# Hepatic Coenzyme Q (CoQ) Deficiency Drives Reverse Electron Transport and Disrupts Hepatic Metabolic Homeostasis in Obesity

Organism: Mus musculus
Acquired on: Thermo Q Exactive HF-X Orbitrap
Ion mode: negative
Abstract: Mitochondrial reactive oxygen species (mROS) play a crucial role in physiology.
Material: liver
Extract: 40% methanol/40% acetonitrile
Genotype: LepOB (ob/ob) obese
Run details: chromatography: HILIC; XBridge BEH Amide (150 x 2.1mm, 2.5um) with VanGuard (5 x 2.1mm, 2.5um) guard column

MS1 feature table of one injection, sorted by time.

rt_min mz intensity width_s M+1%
1.24 173.995 3.8e4 14 -
1.24 174.987 3.6e4 10 -
1.24 395.208 3.3e4 8 -
1.24 246.992 2.3e4 10 -
1.24 223.134 1.8e4 11 -
1.24 213.016 1.7e4 13 -
1.26 251.202 1.2e5 5 -
1.26 483.312 1.1e5 4 -
1.26 846.617 9.6e4 6 -
1.26 344.154 5.2e4 4 -
1.28 295.228 9.0e4 5 -
1.28 820.600 8.2e4 5 -
1.28 393.192 8.0e4 9 -
1.28 431.244 7.5e4 5 -
1.28 742.541 7.0e4 6 52
1.28 145.077 4.9e4 16 -
1.28 299.259 4.5e4 7 -
1.28 196.025 4.3e4 22 -
1.28 179.065 4.2e4 6 -
1.28 379.176 3.3e4 5 -
1.28 148.905 3.1e4 8 -
1.28 144.046 2.5e4 15 -
1.28 199.134 1.5e4 8 -
1.30 244.807 1.5e5 21 -
1.30 246.805 1.3e5 21 -
1.30 229.181 1.0e5 18 -
1.30 269.212 1.0e5 5 -
1.30 171.139 7.7e4 9 -
1.30 137.927 5.6e4 4 -
1.30 499.306 5.1e4 5 -
1.30 248.803 4.5e4 19 -
1.30 221.155 2.6e4 13 -
1.30 211.134 2.2e4 9 -
1.32 316.042 1.4e5 6 14
1.32 209.118 5.2e4 6 -
1.32 156.874 3.4e4 14 -
1.32 345.207 2.9e4 9 -
1.32 185.118 2.5e4 13 -
1.32 187.134 2.4e4 14 -
1.32 500.296 2.3e4 8 -
1.32 227.129 2.2e4 13 -
1.32 202.091 2.0e4 11 -
1.32 167.071 1.9e4 21 -
1.34 202.026 1.5e5 14 14
1.34 119.035 1.3e5 48 -
1.34 512.269 1.3e5 6 31
1.34 256.996 1.3e5 30 -
1.34 132.982 8.4e4 18 -
1.34 332.982 8.3e4 13 -
1.34 196.994 7.9e4 17 -
1.34 359.015 7.5e4 11 -
1.34 117.929 6.5e4 5 -
1.34 158.939 6.3e4 8 -
1.34 501.322 6.2e4 10 -
1.34 202.988 6.2e4 14 -
1.34 414.985 5.3e4 13 -
1.34 283.029 5.0e4 15 -
1.34 126.905 4.6e4 11 -
1.34 532.981 4.4e4 5 -
1.34 169.087 4.2e4 5 -
1.34 157.087 4.0e4 18 -
1.34 502.325 3.8e4 5 -
1.34 112.986 3.7e4 26 -
1.34 84.009 3.6e4 9 -
1.34 141.109 3.4e4 7 -
1.34 224.993 3.4e4 15 -
1.34 219.999 3.3e4 8 -
1.34 96.977 3.3e4 30 -
1.34 538.998 3.2e4 11 -
1.34 161.884 2.9e4 27 -
1.34 236.992 2.8e4 17 -
1.34 378.985 2.7e4 13 -
1.34 223.111 2.6e4 9 -
1.34 209.095 2.6e4 6 -
1.34 161.865 2.5e4 16 -
1.34 166.984 2.5e4 21 -
1.34 183.103 2.4e4 18 -
1.34 120.017 2.4e4 9 -
1.34 182.893 2.2e4 8 -
1.34 134.951 2.2e4 6 -
1.34 132.952 2.1e4 27 -
1.34 144.067 2.0e4 5 -
1.34 290.971 1.9e4 22 -
1.34 171.066 1.9e4 14 -
1.34 231.019 1.9e4 8 -
1.34 239.997 1.6e4 13 -
1.34 199.098 1.5e4 13 -
1.34 157.836 1.3e4 13 -
1.34 264.946 1.3e4 5 -
1.34 123.020 1.3e4 6 -
1.34 153.092 1.2e4 14 -
1.36 456.995 1.1e5 14 -
1.36 158.909 1.0e5 9 -
1.36 224.804 7.7e4 19 -
1.36 205.035 5.6e4 17 -
1.36 239.970 5.1e4 19 -
1.36 232.979 4.0e4 29 -
1.36 157.051 2.6e4 9 -
1.36 96.976 2.5e4 32 -
1.36 701.536 2.4e4 17 -
1.36 122.033 2.1e4 25 -
1.36 241.968 2.1e4 18 -
1.36 241.145 2.0e4 17 -
1.36 195.051 1.9e4 21 -
1.36 241.012 1.8e4 13 -
1.36 382.013 1.5e4 27 -
1.36 302.999 1.4e4 21 -
1.36 238.969 1.2e4 16 -
1.39 217.061 4.4e4 14 -
1.39 226.801 3.6e4 15 -
1.39 121.913 2.5e4 17 -
1.39 217.119 2.4e4 18 -
1.39 96.970 2.1e4 14 -
1.39 134.779 1.9e4 25 -
1.39 132.924 1.8e4 27 -
1.39 134.922 1.8e4 22 -
1.39 136.991 1.7e4 33 -
1.39 132.784 1.7e4 27 -
1.39 155.910 1.6e4 16 -
1.39 121.014 1.3e4 29 -
1.41 134.894 3.8e4 15 -
1.41 182.920 2.7e4 26 -
1.43 140.986 4.3e4 28 -
1.45 154.948 1.0e5 31 -
1.45 115.921 8.2e4 10 -
1.45 103.040 6.8e4 21 -
1.45 134.837 3.7e4 10 -
1.45 132.840 3.4e4 19 -
1.45 143.071 3.2e4 27 -
1.45 706.637 2.4e4 23 -
1.45 257.768 2.4e4 17 -
1.45 159.066 2.2e4 28 -
1.45 184.919 1.3e4 12 -
1.45 136.834 1.3e4 16 -
1.47 381.009 1.4e5 19 -
1.47 189.008 8.4e4 18 -
1.47 338.999 6.8e4 29 22
1.47 268.851 6.7e4 28 -
1.47 161.885 6.2e4 32 -
1.47 248.848 3.2e4 29 -
1.47 247.810 3.0e4 15 -
1.47 421.002 2.5e4 24 -
1.47 221.038 2.4e4 22 -
1.47 94.975 2.3e4 29 -
1.47 673.506 2.3e4 11 -
1.47 703.553 2.1e4 13 -
1.47 86.000 2.0e4 45 -
1.47 124.991 1.6e4 13 -
1.47 186.077 1.4e4 18 -
1.47 127.040 1.3e4 21 -
1.49 114.920 1.4e5 29 -
1.49 160.908 1.3e5 29 -
1.49 141.048 5.0e4 6 -
1.49 108.996 2.8e4 28 -
1.49 99.926 2.1e4 14 -
1.49 140.956 1.9e4 17 -
1.49 130.944 1.8e4 17 -
1.49 180.918 1.6e4 13 -
1.49 145.051 1.5e4 30 -
1.49 146.998 1.5e4 9 -
1.49 309.223 1.3e4 14 -
1.51 103.957 1.5e5 17 -
1.51 230.766 1.4e5 23 -
1.51 137.918 1.2e5 29 -
1.51 116.918 7.3e4 27 -
1.51 139.916 4.9e4 48 -
1.51 255.770 3.7e4 18 -
1.51 253.773 3.6e4 18 -
1.51 463.012 3.1e4 15 -
1.51 163.882 3.0e4 32 -
1.51 126.905 2.7e4 20 -
1.51 119.976 1.7e4 16 -
1.51 204.968 1.6e4 22 -
1.51 186.923 1.4e4 23 -
1.54 234.761 1.0e5 23 -
1.54 250.846 1.4e4 24 -
1.54 134.809 1.2e4 13 -
1.56 201.822 7.6e4 14 -
1.56 236.759 4.2e4 19 -
1.56 166.908 2.4e4 22 -
1.58 148.907 1.1e5 12 -
1.60 270.850 5.3e4 25 -
1.60 203.820 3.0e4 16 -
1.60 141.078 1.8e4 45 -
1.63 404.970 1.6e4 27 -
1.65 201.822 1.0e5 8 -
1.65 199.824 7.4e4 21 -
1.65 183.898 1.4e4 33 -
1.65 272.848 1.4e4 18 -
1.67 200.862 1.3e5 15 -
1.67 159.870 1.1e5 5 -
1.67 204.971 3.9e4 7 -
1.67 278.711 3.0e4 12 -
1.67 362.960 1.6e4 23 -
1.67 205.834 1.3e4 15 -
1.67 160.868 1.3e4 11 -
1.67 280.957 1.3e4 19 -
1.69 92.977 5.5e4 51 -
1.69 116.900 3.4e4 24 -
1.69 216.924 3.3e4 27 -
1.69 293.791 2.7e4 11 -
1.69 322.967 2.5e4 23 -
1.69 289.795 2.4e4 12 -
1.69 218.922 1.8e4 44 -
1.69 149.072 1.7e4 15 -
1.69 900.598 1.5e4 17 -
1.69 182.989 1.5e4 20 -
1.69 224.023 1.5e4 25 -
1.69 274.716 1.4e4 13 -
1.69 187.953 1.3e4 14 -
1.71 352.213 2.4e4 25 -
1.74 898.582 1.5e4 24 -
1.76 157.872 1.4e5 11 -
1.76 114.902 8.2e4 21 -
1.76 417.322 7.9e4 17 30
1.76 95.980 4.9e4 33 -
1.76 163.088 4.1e4 19 -
1.76 236.879 3.3e4 14 -
1.76 238.877 3.3e4 12 -
1.76 205.160 3.1e4 17 -
1.76 138.020 2.4e4 31 -
1.76 187.101 2.1e4 39 -
1.76 206.943 2.0e4 23 -
1.76 112.040 1.9e4 22 -
1.76 389.291 1.7e4 9 -
1.76 168.030 1.6e4 45 -
1.76 207.927 1.4e4 15 -
1.76 192.879 1.4e4 25 -
1.76 120.020 1.3e4 30 -
1.76 226.996 1.3e4 12 -
1.76 272.891 1.2e4 12 -
1.78 149.108 1.5e5 13 12
1.78 176.984 9.3e4 9 -
1.78 82.030 9.0e4 120 -
1.78 181.010 8.9e4 15 -
1.78 123.056 8.0e4 22 -
1.78 305.023 7.2e4 24 -
1.78 246.981 5.3e4 19 -
1.78 135.093 5.0e4 16 -
1.78 133.077 4.6e4 21 -
1.78 196.025 3.3e4 27 -
1.78 137.072 3.1e4 28 -
1.78 200.119 2.5e4 15 -
1.78 337.236 2.3e4 7 -
1.78 345.016 2.3e4 16 -
1.78 119.062 2.2e4 20 -
1.78 81.046 2.1e4 12 -
1.78 221.104 2.0e4 40 -
1.78 251.838 1.7e4 19 -
1.78 123.020 1.6e4 51 -
1.78 365.267 1.5e4 5 -
1.78 214.135 1.5e4 17 -
1.78 189.140 1.4e4 48 -
1.78 226.013 1.2e4 9 -
1.80 269.249 2.7e4 11 -
1.83 265.075 1.4e5 6 -
1.83 205.036 1.0e5 6 -
1.83 185.155 9.5e4 7 -
1.83 267.091 8.6e4 6 -
1.83 241.217 7.2e4 8 -
1.83 297.244 6.9e4 4 -
1.83 269.212 6.0e4 7 -
1.83 299.259 5.9e4 8 -
1.83 221.155 4.9e4 7 -
1.83 177.041 4.9e4 6 -
1.83 213.186 3.3e4 7 -
1.83 95.025 2.6e4 11 -
1.85 129.092 1.5e5 12 -
1.85 145.087 1.3e5 5 -
1.85 806.500 1.2e5 7 45
1.85 740.525 1.2e5 5 49
1.85 145.077 1.2e5 5 -
1.85 714.509 1.1e5 6 39
1.85 129.056 1.0e5 7 -
1.85 742.541 9.6e4 8 52
1.85 761.584 8.7e4 8 52
1.85 838.563 7.7e4 8 -
1.85 736.493 7.6e4 8 41
1.85 808.516 7.2e4 4 65
1.85 890.596 7.1e4 5 48
1.85 814.563 5.5e4 7 -
1.85 173.118 5.5e4 8 -
1.85 833.520 5.1e4 4 -
1.85 782.500 5.0e4 4 -
1.85 909.553 4.6e4 4 -
1.85 792.578 3.8e4 15 54
1.85 159.103 3.6e4 6 -
1.85 169.087 3.4e4 5 -
1.85 219.175 3.3e4 22 -
1.85 501.322 3.0e4 8 -
1.85 746.514 2.1e4 7 -
1.85 215.015 1.9e4 20 -
1.85 187.098 1.6e4 24 -
1.85 201.113 1.6e4 6 -
1.85 141.092 1.6e4 22 -
1.85 162.104 1.5e4 35 -
1.85 926.612 1.5e4 22 -
1.85 241.145 1.2e4 11 -
1.87 227.794 8.5e4 8 -
1.87 115.040 6.8e4 13 -
1.87 138.965 6.3e4 53 -
1.87 175.098 3.5e4 8 -
1.87 335.223 2.7e4 5 -
1.87 212.835 2.4e4 6 -
1.87 331.192 1.8e4 11 -
1.87 229.791 1.4e4 11 -
1.89 136.967 1.3e5 34 -
1.89 265.750 1.1e5 13 -
1.89 242.176 8.6e4 5 -
1.89 165.056 8.1e4 5 -
1.89 361.202 7.3e4 5 -
1.89 171.103 7.0e4 13 -
1.89 271.744 4.6e4 12 -
1.89 159.030 4.2e4 5 -
1.89 186.114 3.8e4 7 -
1.89 312.731 1.8e4 8 -
1.89 158.851 1.3e4 8 -
1.91 131.071 8.7e4 7 -
1.91 114.902 7.5e4 22 -
1.91 621.305 2.2e4 7 -
1.91 967.557 1.6e4 8 -
1.93 619.289 1.2e5 5 -
1.93 137.918 1.2e5 20 -
1.93 160.908 1.1e5 20 -
1.93 98.907 6.2e4 17 -
1.93 100.905 2.8e4 7 -
1.93 139.915 2.7e4 29 -
1.93 141.913 1.9e4 46 -
1.93 171.066 1.7e4 23 -
1.93 248.848 1.5e4 31 -
1.96 241.083 1.3e5 5 -
1.96 114.920 1.1e5 22 -
1.96 276.714 7.6e4 11 -
1.96 125.036 7.4e4 5 -
1.96 161.885 6.9e4 20 -
1.96 117.019 5.0e4 7 -
1.96 236.093 4.2e4 5 -
1.96 274.716 3.8e4 11 -
1.96 180.034 3.7e4 9 -
1.96 189.004 3.7e4 7 -
1.96 264.043 3.6e4 7 -
1.96 238.878 3.3e4 30 -
1.96 280.709 3.1e4 11 -
1.96 596.288 2.9e4 9 -
1.96 116.899 2.7e4 51 -
1.96 212.075 1.5e4 21 -
1.96 135.045 1.3e4 9 -
1.98 205.834 5.8e4 8 -
1.98 181.917 5.7e4 8 -
1.98 144.854 4.9e4 8 -
1.98 313.696 4.8e4 5 -
1.98 142.856 4.4e4 7 -
1.98 203.836 4.0e4 8 -
1.98 183.865 3.7e4 8 -
1.98 141.108 2.8e4 30 -
1.98 871.694 2.8e4 20 36
1.98 140.925 2.6e4 17 -
1.98 217.062 2.5e4 23 -
1.98 207.833 2.3e4 7 -
1.98 194.049 2.2e4 7 -
1.98 165.019 2.0e4 16 -
1.98 160.849 1.9e4 9 -
1.98 264.161 1.7e4 42 -
1.98 102.064 1.5e4 40 -
1.98 270.893 1.4e4 44 -
1.98 217.178 1.4e4 19 -
1.98 146.853 1.4e4 5 -
1.98 225.900 1.3e4 20 -
2.00 156.872 1.5e5 7 -
2.00 289.794 1.1e5 7 -
2.00 171.848 9.8e4 7 -
2.00 293.791 9.8e4 7 -
2.00 142.917 8.4e4 5 -
2.00 270.946 7.5e4 5 -
2.00 272.944 7.0e4 5 -
2.00 140.919 6.9e4 7 -
2.00 409.236 6.8e4 5 -
2.00 160.868 5.9e4 8 -
2.00 278.711 5.9e4 9 -
2.00 199.824 5.4e4 5 -
2.00 226.871 4.1e4 7 -
2.00 311.698 3.8e4 5 -
2.00 322.661 2.7e4 5 -
2.00 320.663 2.1e4 7 -
2.02 111.020 1.1e5 5 -
2.02 301.121 2.5e4 9 -
2.02 428.932 1.6e4 29 -
2.02 272.891 1.4e4 22 -
2.02 302.999 1.4e4 19 -
2.02 156.005 1.2e4 16 -
2.05 140.986 6.3e4 18 -
2.05 229.058 6.0e4 7 -
2.05 216.946 1.9e4 26 -
2.05 365.234 1.8e4 11 -
2.07 179.919 1.4e5 34 -
2.07 374.992 1.1e5 29 -
2.07 338.999 9.2e4 33 -
2.07 176.984 8.4e4 33 -
2.07 143.916 8.1e4 16 -
2.07 322.967 7.4e4 32 -
